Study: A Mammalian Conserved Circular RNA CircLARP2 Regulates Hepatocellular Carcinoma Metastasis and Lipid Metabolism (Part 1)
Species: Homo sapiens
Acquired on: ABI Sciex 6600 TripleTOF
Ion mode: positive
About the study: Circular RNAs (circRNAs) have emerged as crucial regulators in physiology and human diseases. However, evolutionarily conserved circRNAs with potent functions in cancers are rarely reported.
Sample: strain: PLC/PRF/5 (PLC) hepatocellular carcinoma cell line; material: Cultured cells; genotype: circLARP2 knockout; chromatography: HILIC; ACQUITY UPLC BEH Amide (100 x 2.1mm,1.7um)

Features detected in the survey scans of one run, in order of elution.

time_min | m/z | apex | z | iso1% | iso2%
11.15 | 1544.199 | 2.8e7 | 1 | 98 | -
11.15 | 540.534 | 2.5e7 | 1 | 42 | -
11.15 | 1548.198 | 1.4e7 | 1 | 63 | -
11.15 | 1570.211 | 8.9e6 | 1 | 77 | -
11.15 | 1574.205 | 7.6e6 | 1 | 89 | -
11.15 | 1568.212 | 7.6e6 | - | - | -
11.15 | 522.523 | 6.9e6 | - | - | -
11.15 | 832.620 | 6.6e6 | 1 | 50 | -
11.15 | 706.538 | 5.8e6 | - | - | -
11.15 | 809.621 | 5.0e6 | - | - | -
11.15 | 1594.216 | 4.0e6 | - | - | -
11.15 | 776.639 | 3.4e6 | - | - | -
11.16 | 742.569 | 7.8e6 | 1 | 50 | -
11.16 | 1550.152 | 7.6e6 | 1 | 88 | -
11.16 | 294.315 | 4.1e6 | - | - | -
11.18 | 635.538 | 2.8e7 | 1 | 50 | 14
11.18 | 1440.168 | 2.2e7 | 1 | 72 | 36
11.18 | 385.273 | 9.0e6 | 1 | 27 | -
11.18 | 1497.139 | 8.6e6 | 1 | 67 | -
11.18 | 392.291 | 8.0e6 | - | - | -
11.18 | 1552.113 | 7.0e6 | 1 | 107 | -
11.18 | 1543.215 | 5.4e6 | - | - | -
11.18 | 1577.169 | 4.7e6 | - | - | -
11.19 | 1546.215 | 2.5e7 | 1 | 94 | -
11.19 | 802.574 | 9.5e6 | 1 | 54 | -
11.19 | 508.281 | 4.9e6 | - | - | -
11.20 | 1523.152 | 1.5e7 | - | - | -
11.20 | 797.656 | 1.1e7 | 1 | 61 | -
11.20 | 1533.196 | 6.3e6 | - | - | -
11.20 | 798.537 | 4.5e6 | - | - | -
11.23 | 1549.220 | 5.4e6 | - | - | -
11.23 | 615.534 | 3.7e6 | - | - | -
11.24 | 585.523 | 1.0e7 | 1 | 45 | -
11.24 | 364.260 | 5.1e6 | - | - | -
11.24 | 1585.229 | 3.4e6 | - | - | -
11.25 | 756.553 | 1.2e7 | 1 | 49 | -
11.25 | 1472.140 | 1.1e7 | 1 | 88 | 31
11.25 | 730.572 | 5.9e6 | 1 | 49 | -
11.25 | 363.288 | 5.2e6 | - | - | -
11.25 | 808.581 | 3.1e6 | - | - | -
